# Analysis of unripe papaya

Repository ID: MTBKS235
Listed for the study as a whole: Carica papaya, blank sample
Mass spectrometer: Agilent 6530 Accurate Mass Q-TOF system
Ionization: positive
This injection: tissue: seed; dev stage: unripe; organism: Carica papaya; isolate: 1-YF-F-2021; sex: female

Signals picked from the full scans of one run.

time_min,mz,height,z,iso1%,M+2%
13.63,419.244,1.6e3,-,-,-
13.63,190.052,1.2e3,-,-,-
13.64,129.020,1.2e3,-,-,-
13.64,434.236,2.7e3,-,-,-
13.64,136.061,2.5e3,-,-,-
13.66,182.977,1.4e3,-,-,-
13.67,353.063,1.6e3,-,-,-
13.67,128.028,1.2e3,-,-,-
13.68,130.967,1.5e3,-,-,-
13.68,299.099,3.8e3,-,-,-
13.68,122.966,1.6e3,-,-,-
13.68,140.958,1.2e3,-,-,-
13.68,128.071,1.3e3,-,-,-
13.70,143.002,1.9e3,-,-,-
13.73,128.025,1.2e3,-,-,-
13.73,152.038,1.2e3,-,-,-
13.74,140.957,1.3e3,-,-,-
13.74,158.000,1.3e3,-,-,-
13.75,130.965,1.3e3,-,-,-
13.75,153.950,1.2e3,-,-,-
13.76,434.237,1.9e3,-,-,-
13.79,223.988,1.6e3,-,-,-
13.79,140.953,1.4e3,-,-,-
13.80,206.100,3.6e3,-,-,-
13.82,189.074,2.6e3,-,-,-
13.82,159.091,1.2e3,-,-,-
13.83,146.059,1.4e3,-,-,-
13.84,158.002,1.9e3,-,-,-
13.85,182.977,1.4e3,-,-,-
13.88,434.232,1.8e3,-,-,-
13.88,129.021,1.2e3,-,-,-
13.89,130.964,1.3e3,-,-,-
13.89,152.036,1.2e3,-,-,-
13.89,274.199,2.3e3,-,-,-
13.89,182.971,1.2e3,-,-,-
13.90,157.999,1.6e3,-,-,-
13.97,182.973,1.2e3,-,-,-
13.98,391.205,1.2e3,-,-,-
13.99,140.954,1.6e3,-,-,-
13.99,130.964,1.2e3,-,-,-
